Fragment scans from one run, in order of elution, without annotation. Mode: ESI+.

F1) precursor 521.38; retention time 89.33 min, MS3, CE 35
strong (>30%): 184.06 503.43
medium (5-30%): 258.22

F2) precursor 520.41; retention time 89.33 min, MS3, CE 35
strong (>30%): 502.40
medium (5-30%): 183.72
weak (<5%): 353.86

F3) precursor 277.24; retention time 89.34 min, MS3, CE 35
strong (>30%): 259.28
medium (5-30%): 135.05 149.11 163.00 180.96 199.25 202.90 205.13 221.25 241.31

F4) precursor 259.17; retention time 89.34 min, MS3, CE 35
strong (>30%): 241.44
medium (5-30%): 120.17 130.98 132.93 145.01 147.23 158.82 173.66 187.44 213.25

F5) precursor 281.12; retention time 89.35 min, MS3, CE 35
strong (>30%): 127.01 143.13 165.24 171.33 183.28 245.04 263.10
medium (5-30%): 121.17 155.07 203.07

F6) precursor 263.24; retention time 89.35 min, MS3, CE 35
strong (>30%): 245.16
medium (5-30%): 95.00 179.22 205.20
weak (<5%): 160.93 163.11 216.99

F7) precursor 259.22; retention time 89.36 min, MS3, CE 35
strong (>30%): 133.09 145.00 159.07 163.20 241.22
medium (5-30%): 104.94 119.01 172.90 199.37 234.26

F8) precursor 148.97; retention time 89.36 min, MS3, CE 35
strong (>30%): 92.95 107.04 121.05

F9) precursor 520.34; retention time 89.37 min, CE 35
strong (>30%): 502.52
medium (5-30%): 183.98

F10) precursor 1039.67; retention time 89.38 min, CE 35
strong (>30%): 503.46 520.49 521.40 522.34
medium (5-30%): 502.44 504.23 534.47 535.57 624.43 858.94

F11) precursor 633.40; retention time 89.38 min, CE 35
strong (>30%): 589.83 615.19
medium (5-30%): 380.44 587.31 624.90

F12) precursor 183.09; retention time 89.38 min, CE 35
strong (>30%): 146.85 164.91
medium (5-30%): 128.97

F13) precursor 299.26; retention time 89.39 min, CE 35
strong (>30%): 263.17 281.29
medium (5-30%): 184.90 197.14 211.18 225.11 239.13
weak (<5%): 125.10 212.92 245.29

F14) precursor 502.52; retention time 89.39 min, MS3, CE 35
strong (>30%): 443.37

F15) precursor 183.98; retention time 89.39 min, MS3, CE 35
strong (>30%): 85.88 124.98
medium (5-30%): 103.58 166.14

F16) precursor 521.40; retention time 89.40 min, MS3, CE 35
strong (>30%): 503.61
medium (5-30%): 184.17

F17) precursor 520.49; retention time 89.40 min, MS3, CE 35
strong (>30%): 502.43
medium (5-30%): 184.07

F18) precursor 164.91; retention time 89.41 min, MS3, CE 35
strong (>30%): 147.02
medium (5-30%): 128.96 146.36

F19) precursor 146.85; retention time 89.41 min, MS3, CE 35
strong (>30%): 68.96
medium (5-30%): 86.89 128.35 129.06

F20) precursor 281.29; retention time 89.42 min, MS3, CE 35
strong (>30%): 188.99 225.53 245.20 253.08 263.56
medium (5-30%): 75.21 135.04 150.98 160.89 262.90

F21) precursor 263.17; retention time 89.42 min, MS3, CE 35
strong (>30%): 245.19
medium (5-30%): 108.99 121.04 150.97 161.24 163.10 165.03 179.00 191.17 235.24

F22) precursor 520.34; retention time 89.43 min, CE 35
strong (>30%): 502.42
medium (5-30%): 184.11

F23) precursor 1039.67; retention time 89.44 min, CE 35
strong (>30%): 502.51 520.38
medium (5-30%): 534.48 623.40

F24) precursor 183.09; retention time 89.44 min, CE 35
strong (>30%): 146.95 164.92
medium (5-30%): 128.91

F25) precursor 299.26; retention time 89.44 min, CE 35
strong (>30%): 263.17 281.10
medium (5-30%): 185.14 245.18
weak (<5%): 225.18

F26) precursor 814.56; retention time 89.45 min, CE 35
strong (>30%): 796.61
medium (5-30%): 778.52 795.93

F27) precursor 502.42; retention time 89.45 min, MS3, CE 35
strong (>30%): 443.32

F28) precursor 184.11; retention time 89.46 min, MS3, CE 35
strong (>30%): 85.97 124.84
medium (5-30%): 60.09 165.91

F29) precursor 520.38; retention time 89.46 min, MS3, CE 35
strong (>30%): 502.42
medium (5-30%): 184.06

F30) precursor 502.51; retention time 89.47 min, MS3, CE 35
strong (>30%): 443.38
medium (5-30%): 154.92

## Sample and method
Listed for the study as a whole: food metagenome, blank sample
Acquired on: LTQ-FT (Thermo Fisher Scientific)
This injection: organism: food metagenome; food: Pork hum
Title: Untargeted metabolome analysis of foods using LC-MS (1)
